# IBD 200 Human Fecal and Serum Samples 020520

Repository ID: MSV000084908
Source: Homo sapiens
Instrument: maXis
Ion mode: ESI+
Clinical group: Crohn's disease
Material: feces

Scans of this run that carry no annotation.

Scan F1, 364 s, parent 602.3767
# Ion m/z|relative abundance
305.1026|37
356.2642|32
371.2560|138
406.2078|36
408.2423|176
408.7420|109
409.2487|82
409.7512|40
411.2426|50
417.2456|235
417.7480|96
418.2545|48
426.2511|999
426.7529|850
427.2536|323
427.7387|77
445.2237|65
557.2083|46
562.6738|37
575.1953|44
583.2297|33
602.3710|188

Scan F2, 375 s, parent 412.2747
# Ion m/z|relative abundance
107.0837|23
109.0999|42
121.0986|33
135.1147|46
147.1156|28
149.1303|50
161.1306|36
163.1473|48
175.1461|36
195.1344|47
207.1349|37
215.1773|62
243.2066|33
247.1668|52
261.1827|49
275.1994|29
321.2541|39
339.2690|42
357.2770|999
358.2823|219
359.2844|31
395.2225|48

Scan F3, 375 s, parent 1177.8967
# Ion m/z|relative abundance
339.2668|23
357.2772|711
358.2801|182
359.2835|22
375.2875|343
376.2911|85
393.2981|64
767.5830|94
768.5831|57
785.5933|999
786.5972|519
787.6005|146
788.6048|24

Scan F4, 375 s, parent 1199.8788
# Ion m/z|relative abundance
415.2808|908
416.2838|237
417.2872|34
433.2902|121
434.2954|33
608.4186|32
608.9199|26
807.5753|999
808.5791|512
809.5825|153
810.5840|26

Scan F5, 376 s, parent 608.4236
# Ion m/z|relative abundance
339.2682|35
357.2769|999
358.2796|270
359.2823|51
394.2590|24
403.2661|47
403.7676|28
412.2697|80
412.7725|64
421.2754|53
421.7778|30
431.2469|39
449.2563|67
467.2661|48
590.4113|21
599.4115|33
599.9211|34
600.4180|20
608.4203|145

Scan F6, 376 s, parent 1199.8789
# Ion m/z|relative abundance
415.2802|784
416.2835|175
417.2874|28
433.2915|110
434.2964|28
807.5748|999
808.5792|500
809.5807|158
810.5838|24

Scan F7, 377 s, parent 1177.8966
# Ion m/z|relative abundance
339.2654|28
357.2769|975
358.2801|265
359.2856|27
375.2878|528
376.2905|121
393.2997|90
394.3052|21
767.5840|112
768.5820|36
785.5945|999
786.5964|488
787.5971|139
788.6097|35

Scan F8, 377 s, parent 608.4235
# Ion m/z|relative abundance
339.2642|61
357.2775|999
358.2797|240
359.2798|33
394.2613|23
403.2679|32
403.7719|31
412.2765|53
412.7727|35
421.2749|45
431.2478|68
432.2486|24
449.2567|49
450.2640|21
467.2650|45
590.8985|24
600.4100|22

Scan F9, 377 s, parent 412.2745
# Ion m/z|relative abundance
81.0686|44
95.0837|85
107.0840|56
133.0996|66
147.1171|35
149.1294|91
161.1281|84
175.1454|100
201.1606|38
215.1742|57
221.1524|57
247.1679|36
249.1883|36
261.1813|35
275.1939|52
321.2530|71
339.2648|87
357.2776|999
358.2798|265
359.2824|37
395.2260|39
397.2983|38

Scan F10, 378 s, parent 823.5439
# Ion m/z|relative abundance
357.2739|77
358.2784|89
427.2895|44
430.2322|44
431.2440|187
432.2541|78
437.2666|57
447.2368|97
449.2703|66
467.2684|85
468.2631|54
627.3853|105
627.8757|63
821.5251|97
823.5362|999

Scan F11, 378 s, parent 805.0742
# Ion m/z|relative abundance
357.2749|38
413.2636|423
414.2690|97
415.2812|999
416.2843|180
417.2849|25
433.2900|126
434.2987|27
607.4109|27
608.4188|73
608.9183|52
609.4207|22

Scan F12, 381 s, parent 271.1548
# Ion m/z|relative abundance
102.1237|277
133.0998|182
140.9136|152
161.1275|145
184.1220|150
184.2000|142
186.2177|999
187.2205|226
228.9326|164
